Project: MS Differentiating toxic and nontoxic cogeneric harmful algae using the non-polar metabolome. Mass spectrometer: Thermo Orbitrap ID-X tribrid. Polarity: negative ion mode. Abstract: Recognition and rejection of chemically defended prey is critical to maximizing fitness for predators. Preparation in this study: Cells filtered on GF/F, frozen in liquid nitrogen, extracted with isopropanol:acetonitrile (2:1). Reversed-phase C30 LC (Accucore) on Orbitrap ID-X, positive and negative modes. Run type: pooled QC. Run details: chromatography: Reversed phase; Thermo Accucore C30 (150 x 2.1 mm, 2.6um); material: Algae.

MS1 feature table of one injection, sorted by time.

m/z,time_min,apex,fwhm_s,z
995.720,6.72,1.2e5,7,-
724.610,6.72,1.2e5,3,-
1182.826,6.73,3.7e5,4,1
946.692,6.73,3.5e5,4,1
1021.736,6.73,1.6e5,4,1
1045.805,6.74,2.9e5,5,1
705.576,6.74,2.4e5,3,1
801.662,6.75,4.3e5,3,1
1003.713,6.75,3.6e5,4,1
856.689,6.75,2.4e5,3,1
1104.748,6.75,2.2e5,4,1
903.637,6.75,1.9e5,3,1
1282.858,6.75,1.4e5,3,1
1045.532,6.76,7.4e5,3,1
1409.895,6.76,3.8e5,3,1
1001.698,6.76,2.5e5,4,1
1387.965,6.76,1.4e5,4,1
828.681,6.76,1.2e5,3,-
1245.826,6.76,1.1e5,3,-
861.683,6.77,2.0e5,3,1
1694.405,6.77,1.3e5,3,1
1612.374,6.78,3.9e5,2,1
887.699,6.78,3.0e5,3,1
1101.758,6.78,2.7e5,5,1
1611.373,6.78,2.2e5,2,-
1143.734,6.78,1.1e5,4,-
1247.311,6.79,2.7e5,3,1
224.028,6.79,2.0e5,4,-
1359.879,6.80,2.2e5,4,1
951.235,6.80,1.5e5,8,1
1309.863,6.80,1.5e5,5,1
1059.821,6.80,1.5e5,4,1
1589.373,6.81,1.8e5,3,1
1281.832,6.81,1.8e5,3,1
905.640,6.81,1.5e5,4,-
1033.723,6.81,1.4e5,3,1
1193.750,6.82,5.5e5,3,1
371.066,6.82,1.3e5,4,-
829.693,6.83,3.3e5,3,1
977.710,6.83,2.6e5,5,1
